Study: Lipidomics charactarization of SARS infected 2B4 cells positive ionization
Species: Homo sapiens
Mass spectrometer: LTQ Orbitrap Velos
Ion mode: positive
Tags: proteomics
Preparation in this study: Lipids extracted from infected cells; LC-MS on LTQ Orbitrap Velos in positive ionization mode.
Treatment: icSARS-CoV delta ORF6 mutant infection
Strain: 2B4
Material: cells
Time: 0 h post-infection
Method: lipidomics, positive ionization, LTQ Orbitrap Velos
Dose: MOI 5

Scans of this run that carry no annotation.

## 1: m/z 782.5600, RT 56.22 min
BEGIN PEAKS
184.017: 43
363.267: 7
391.307: 6
392.266: 17
420.323: 33
599.527: 19
602.646: 8
641.630: 20
723.527: 100
764.626: 8
END PEAKS

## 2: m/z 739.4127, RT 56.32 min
BEGIN PEAKS
265.215: 12
303.242: 7
339.947: 19
347.338: 29
365.342: 100
378.263: 9
379.240: 8
475.284: 7
603.585: 17
722.271: 53
END PEAKS

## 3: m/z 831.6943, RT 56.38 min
BEGIN PEAKS
184.012: 100
184.922: 5
669.681: 13
772.682: 3
788.672: 5
813.749: 33
END PEAKS

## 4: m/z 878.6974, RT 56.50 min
BEGIN PEAKS
184.016: 100
184.966: 4
577.589: 4
579.564: 5
592.507: 4
605.599: 4
761.702: 3
END PEAKS

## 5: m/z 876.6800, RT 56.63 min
BEGIN PEAKS
184.010: 100
566.545: 3
577.559: 37
603.588: 15
691.760: 6
735.710: 11
817.676: 9
859.808: 8
END PEAKS

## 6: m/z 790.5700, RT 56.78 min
BEGIN PEAKS
184.036: 84
185.023: 12
605.594: 100
649.577: 9
772.649: 4
END PEAKS

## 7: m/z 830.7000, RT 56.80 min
BEGIN PEAKS
184.038: 100
185.020: 18
186.010: 4
668.699: 20
689.737: 4
771.498: 6
787.707: 5
812.777: 5
END PEAKS

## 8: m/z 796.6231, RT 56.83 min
BEGIN PEAKS
184.006: 100
459.263: 7
523.493: 9
551.547: 7
616.629: 25
634.654: 10
655.615: 63
737.599: 66
778.693: 6
779.569: 6
END PEAKS

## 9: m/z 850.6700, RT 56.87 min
BEGIN PEAKS
146.982: 1
184.073: 41
850.674: 100
END PEAKS

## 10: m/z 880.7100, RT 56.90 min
BEGIN PEAKS
184.014: 100
185.014: 20
186.021: 8
579.611: 6
607.653: 4
739.714: 6
793.592: 6
821.695: 5
863.565: 18
880.710: 8
END PEAKS

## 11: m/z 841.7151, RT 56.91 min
BEGIN PEAKS
184.014: 100
656.600: 15
700.743: 4
717.659: 9
781.575: 3
823.750: 30
END PEAKS

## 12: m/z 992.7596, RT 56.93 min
BEGIN PEAKS
635.787: 8
650.788: 13
668.798: 100
830.659: 37
856.644: 13
892.417: 5
910.572: 10
974.969: 18
975.821: 21
981.228: 5
END PEAKS

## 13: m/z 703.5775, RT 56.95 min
BEGIN PEAKS
184.052: 100
339.286: 6
340.283: 6
364.246: 20
365.259: 20
685.624: 21
END PEAKS

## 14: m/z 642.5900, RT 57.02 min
BEGIN PEAKS
339.298: 15
340.292: 28
341.315: 38
342.317: 38
343.314: 24
587.467: 6
607.630: 100
624.870: 14
625.619: 74
626.244: 3
END PEAKS

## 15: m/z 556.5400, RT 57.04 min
BEGIN PEAKS
270.278: 63
271.282: 100
272.285: 48
284.266: 53
285.269: 35
298.309: 31
299.313: 44
311.293: 32
312.297: 80
313.300: 61
END PEAKS

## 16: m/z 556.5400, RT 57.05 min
BEGIN PEAKS
271.246: 73
272.319: 35
284.256: 46
299.280: 52
300.300: 33
311.251: 37
312.268: 100
313.268: 63
538.472: 39
539.447: 89
END PEAKS

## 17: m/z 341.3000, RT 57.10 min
BEGIN PEAKS
81.107: 19
95.081: 25
97.102: 26
109.084: 20
111.077: 15
123.065: 18
249.231: 16
266.241: 17
267.226: 54
285.262: 100
END PEAKS

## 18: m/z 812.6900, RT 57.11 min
BEGIN PEAKS
184.073: 61
252.268: 20
253.272: 16
264.268: 100
265.272: 87
266.275: 22
282.279: 8
283.282: 8
632.625: 13
634.640: 6
END PEAKS

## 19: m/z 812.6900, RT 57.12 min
BEGIN PEAKS
619.695: 6
620.712: 5
630.747: 24
631.712: 100
632.658: 83
633.657: 12
634.677: 9
648.705: 10
649.677: 48
650.648: 34
END PEAKS

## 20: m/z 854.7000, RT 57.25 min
BEGIN PEAKS
183.995: 100
185.019: 6
655.700: 4
713.670: 10
794.666: 10
795.652: 8
836.787: 3
854.703: 18
END PEAKS

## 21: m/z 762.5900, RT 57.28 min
BEGIN PEAKS
184.019: 100
185.003: 19
186.026: 7
577.552: 9
621.645: 11
END PEAKS

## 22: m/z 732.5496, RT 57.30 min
BEGIN PEAKS
184.020: 100
313.242: 8
341.293: 7
364.262: 25
369.324: 9
392.297: 29
393.304: 4
420.342: 50
591.605: 15
714.593: 18
END PEAKS

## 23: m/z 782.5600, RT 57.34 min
BEGIN PEAKS
184.026: 43
392.308: 8
420.347: 8
599.515: 17
602.662: 4
627.600: 4
641.608: 16
723.532: 100
739.617: 8
764.690: 5
END PEAKS

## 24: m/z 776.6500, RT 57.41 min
BEGIN PEAKS
184.024: 100
185.019: 9
385.274: 14
390.267: 9
392.288: 37
577.555: 4
591.572: 10
635.623: 5
758.612: 7
END PEAKS

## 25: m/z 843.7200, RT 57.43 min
BEGIN PEAKS
184.009: 100
185.001: 27
186.035: 6
459.297: 4
505.262: 8
658.611: 3
784.712: 3
824.768: 14
825.765: 34
END PEAKS

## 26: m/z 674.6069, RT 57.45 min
BEGIN PEAKS
311.351: 8
364.286: 28
369.446: 3
612.687: 4
614.391: 3
628.757: 3
644.651: 9
656.652: 100
657.562: 24
END PEAKS

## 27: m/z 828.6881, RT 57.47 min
BEGIN PEAKS
184.055: 39
648.776: 4
687.712: 100
810.750: 32
END PEAKS

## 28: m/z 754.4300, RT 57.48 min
BEGIN PEAKS
339.965: 19
361.357: 12
362.361: 35
379.365: 35
380.383: 100
392.286: 17
613.564: 12
695.536: 11
736.688: 11
737.404: 41
END PEAKS

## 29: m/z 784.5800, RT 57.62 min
BEGIN PEAKS
184.041: 84
390.284: 27
392.287: 100
393.330: 38
446.371: 22
448.360: 30
643.634: 13
724.579: 28
725.571: 39
766.680: 27
END PEAKS

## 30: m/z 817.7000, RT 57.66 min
BEGIN PEAKS
184.024: 100
184.977: 22
186.002: 5
798.747: 11
799.726: 19
END PEAKS

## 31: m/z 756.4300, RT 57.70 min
BEGIN PEAKS
361.435: 11
362.369: 28
364.390: 13
379.392: 28
380.378: 100
381.371: 23
382.360: 20
697.509: 21
738.674: 16
739.418: 50
END PEAKS

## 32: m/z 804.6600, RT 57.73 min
BEGIN PEAKS
184.017: 100
185.025: 21
186.016: 4
420.365: 3
605.602: 14
663.650: 10
680.736: 8
745.535: 4
786.717: 5
END PEAKS

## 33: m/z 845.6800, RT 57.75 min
BEGIN PEAKS
183.994: 100
184.978: 10
507.227: 4
585.543: 4
660.706: 15
785.686: 4
786.580: 7
787.671: 3
827.659: 8
END PEAKS

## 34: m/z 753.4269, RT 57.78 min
BEGIN PEAKS
339.981: 17
361.376: 33
379.345: 100
735.363: 4
736.407: 36
END PEAKS

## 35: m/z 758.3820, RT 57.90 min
BEGIN PEAKS
184.024: 100
339.270: 7
364.237: 24
367.310: 13
392.293: 47
395.355: 9
420.321: 39
617.608: 4
698.530: 4
740.653: 16
END PEAKS

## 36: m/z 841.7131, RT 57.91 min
BEGIN PEAKS
184.019: 100
656.626: 10
781.672: 16
782.709: 7
823.747: 29
END PEAKS

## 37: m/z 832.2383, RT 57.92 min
BEGIN PEAKS
149.045: 50
184.073: 100
221.084: 51
225.043: 28
239.095: 30
281.051: 41
285.009: 72
299.061: 70
355.069: 63
359.028: 37
END PEAKS

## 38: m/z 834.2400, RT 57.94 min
BEGIN PEAKS
149.045: 13
184.073: 100
221.084: 16
239.095: 10
281.051: 11
285.009: 11
299.061: 19
355.070: 33
356.070: 18
357.067: 21
END PEAKS

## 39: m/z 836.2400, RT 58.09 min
BEGIN PEAKS
149.045: 8
184.073: 100
185.077: 9
221.084: 6
299.061: 8
301.058: 7
355.069: 9
356.070: 10
357.067: 15
652.601: 7
END PEAKS

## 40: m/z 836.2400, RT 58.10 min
BEGIN PEAKS
184.040: 24
355.076: 25
356.074: 23
357.060: 49
358.062: 20
359.068: 13
474.401: 41
651.611: 100
776.655: 27
777.654: 22
END PEAKS

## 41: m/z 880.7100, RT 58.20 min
BEGIN PEAKS
184.005: 100
185.038: 6
579.653: 5
592.606: 4
739.703: 27
793.580: 5
798.747: 5
821.585: 6
862.700: 6
863.646: 5
END PEAKS

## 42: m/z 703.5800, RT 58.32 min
BEGIN PEAKS
184.025: 100
184.899: 3
339.336: 4
340.268: 5
364.259: 19
365.243: 18
685.639: 21
END PEAKS

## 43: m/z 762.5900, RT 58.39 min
BEGIN PEAKS
184.020: 100
185.008: 20
186.028: 6
577.554: 15
621.719: 3
END PEAKS

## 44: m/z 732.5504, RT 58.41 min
BEGIN PEAKS
184.059: 100
341.326: 7
364.296: 4
392.303: 30
420.321: 6
591.606: 11
714.608: 9
END PEAKS

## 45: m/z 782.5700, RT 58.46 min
BEGIN PEAKS
184.013: 29
392.286: 5
420.326: 3
599.529: 20
602.641: 3
641.609: 10
723.520: 100
724.506: 4
END PEAKS

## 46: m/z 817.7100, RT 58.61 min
BEGIN PEAKS
184.006: 100
185.007: 23
186.004: 7
632.665: 4
798.955: 6
799.745: 27
END PEAKS

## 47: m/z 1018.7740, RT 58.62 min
BEGIN PEAKS
676.777: 35
832.589: 47
882.678: 99
933.572: 72
956.841: 36
958.705: 53
960.385: 27
984.025: 27
1000.751: 100
1009.282: 35
END PEAKS

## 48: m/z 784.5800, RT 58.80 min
BEGIN PEAKS
184.014: 100
390.269: 12
392.286: 26
393.357: 12
446.428: 13
601.656: 7
643.610: 8
724.546: 8
725.560: 52
766.620: 13
END PEAKS

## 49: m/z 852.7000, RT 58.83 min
BEGIN PEAKS
184.073: 100
425.398: 10
711.628: 5
852.688: 29
END PEAKS

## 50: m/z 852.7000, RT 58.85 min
BEGIN PEAKS
184.013: 8
711.671: 100
712.382: 4
END PEAKS

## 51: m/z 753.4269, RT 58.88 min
BEGIN PEAKS
339.978: 16
361.301: 51
362.256: 25
364.224: 14
379.358: 100
392.282: 77
393.287: 76
612.564: 12
735.686: 34
736.422: 31
END PEAKS

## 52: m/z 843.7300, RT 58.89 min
BEGIN PEAKS
183.991: 100
185.017: 4
459.226: 4
505.255: 7
702.698: 16
785.637: 3
825.723: 19
END PEAKS

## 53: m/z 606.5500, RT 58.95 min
BEGIN PEAKS
247.203: 13
265.189: 60
266.227: 61
267.202: 25
268.219: 14
284.254: 19
321.226: 16
340.331: 44
532.516: 14
588.602: 100
END PEAKS

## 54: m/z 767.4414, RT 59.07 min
BEGIN PEAKS
184.007: 62
339.952: 14
375.360: 37
393.369: 100
625.562: 9
626.553: 58
707.527: 26
708.510: 16
749.793: 17
750.479: 24
END PEAKS

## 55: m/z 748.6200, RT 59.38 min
BEGIN PEAKS
184.038: 100
185.021: 8
364.253: 46
385.273: 18
390.302: 3
563.531: 4
607.623: 22
730.571: 9
END PEAKS

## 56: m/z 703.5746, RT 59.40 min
BEGIN PEAKS
184.032: 100
339.247: 5
340.282: 6
364.244: 20
365.262: 17
685.595: 21
END PEAKS

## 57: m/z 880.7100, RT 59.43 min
BEGIN PEAKS
184.023: 100
184.987: 7
579.566: 11
607.553: 10
621.620: 9
739.711: 26
793.513: 9
821.648: 16
862.684: 10
863.648: 7
END PEAKS

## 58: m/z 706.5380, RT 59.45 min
BEGIN PEAKS
184.022: 100
184.998: 5
565.679: 4
580.380: 10
688.676: 11
END PEAKS

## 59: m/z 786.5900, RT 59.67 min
BEGIN PEAKS
184.071: 88
339.307: 6
364.288: 10
392.302: 100
392.944: 6
395.383: 37
420.358: 22
448.390: 30
474.407: 12
768.690: 25
END PEAKS

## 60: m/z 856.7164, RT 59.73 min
BEGIN PEAKS
184.033: 100
185.009: 5
676.777: 5
715.713: 20
769.582: 5
791.644: 4
796.695: 8
797.617: 9
838.738: 40
END PEAKS
